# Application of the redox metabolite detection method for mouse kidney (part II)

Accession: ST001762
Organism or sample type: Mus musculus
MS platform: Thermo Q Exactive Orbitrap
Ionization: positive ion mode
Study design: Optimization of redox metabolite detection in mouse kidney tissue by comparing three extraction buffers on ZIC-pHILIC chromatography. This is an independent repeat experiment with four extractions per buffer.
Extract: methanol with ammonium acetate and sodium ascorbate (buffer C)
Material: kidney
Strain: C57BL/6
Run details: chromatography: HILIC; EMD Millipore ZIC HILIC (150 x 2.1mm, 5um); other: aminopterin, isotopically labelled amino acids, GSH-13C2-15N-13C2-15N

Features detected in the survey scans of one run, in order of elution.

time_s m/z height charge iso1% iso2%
299 208.100 2.4e5 - - -
299 138.102 1.7e5 - - -
299 103.956 1.6e5 - - -
299 415.145 1.5e5 - - -
299 158.111 1.5e5 - - -
299 214.091 1.3e5 - - -
299 252.159 1.3e5 - - -
299 252.036 1.3e5 - - -
299 158.124 1.0e5 - - -
299 211.180 9.0e4 - - -
299 141.091 8.7e4 - - -
300 246.110 2.4e5 - - -
300 224.058 2.3e5 - - -
300 213.098 2.2e5 - - -
300 301.139 2.1e5 - - -
300 246.080 1.3e5 - - -
300 556.061 9.5e4 - - -
300 203.081 9.5e4 - - -
300 153.091 8.1e4 - - -
300 213.160 7.1e4 - - -
302 149.117 8.7e4 - - -
302 224.077 7.4e4 - - -
303 289.175 5.0e5 - - -
303 312.151 2.4e5 - - -
303 415.132 2.0e5 - - -
303 246.145 1.4e5 - - -
303 117.091 7.8e4 - - -
305 297.111 1.1e6 - - -
305 221.059 4.3e5 - - -
305 330.059 2.1e5 - - -
305 311.991 2.0e5 - - -
305 250.104 1.9e5 - - -
305 447.347 1.6e5 - - -
305 207.051 1.5e5 - - -
305 193.101 1.3e5 - - -
305 174.076 1.2e5 - - -
305 117.102 7.6e4 - - -
305 226.097 7.4e4 - - -
306 247.129 2.8e5 - - -
306 223.034 2.5e5 - - -
306 149.064 1.9e5 - - -
306 174.128 1.7e5 - - -
306 254.124 1.3e5 - - -
306 294.227 1.1e5 - - -
306 292.186 1.0e5 - - -
306 312.166 1.0e5 - - -
306 178.131 8.9e4 - - -
306 148.042 8.9e4 - - -
306 192.138 8.8e4 - - -
306 547.064 8.2e4 - - -
306 86.990 7.8e4 - - -
308 137.039 5.7e5 - - -
308 120.065 4.4e5 - - -
308 137.034 1.7e5 - - -
308 205.133 1.7e5 - - -
308 272.100 7.9e4 - - -
309 137.089 4.0e5 - - -
309 137.037 3.1e5 - - -
309 127.015 1.6e5 - - -
309 151.112 1.1e5 - - -
309 465.376 7.4e4 - - -
311 276.195 8.4e5 - - -
311 254.058 6.4e5 - - -
311 139.098 5.0e5 - - -
311 183.101 2.9e5 - - -
311 255.052 2.1e5 - - -
311 363.089 1.6e5 - - -
311 356.027 1.5e5 - - -
311 246.133 1.5e5 - - -
311 144.138 1.1e5 - - -
311 261.242 1.0e5 - - -
311 322.295 9.5e4 - - -
311 344.581 8.8e4 - - -
311 371.315 8.8e4 - - -
311 159.149 8.8e4 - - -
311 205.086 8.7e4 - - -
311 291.064 8.4e4 - - -
311 251.947 7.4e4 - - -
311 180.102 7.0e4 - - -
312 429.133 1.1e6 1 20 -
312 240.109 6.1e5 - - -
312 164.037 5.8e5 - - -
312 146.027 5.3e5 - - -
312 120.065 4.7e5 - - -
312 130.122 3.7e5 - - -
312 119.035 3.0e5 - - -
312 252.064 2.8e5 - - -
312 361.205 2.5e5 1 28 -
312 158.096 2.2e5 - - -
312 210.135 2.0e5 - - -
312 239.994 1.7e5 - - -
312 384.068 1.3e5 - - -
312 200.092 1.2e5 - - -
312 380.241 1.2e5 - - -
312 253.118 1.1e5 - - -
312 225.146 1.1e5 - - -
312 234.043 1.1e5 - - -
312 213.123 9.5e4 - - -
312 354.285 8.8e4 - - -
312 136.827 7.4e4 - - -
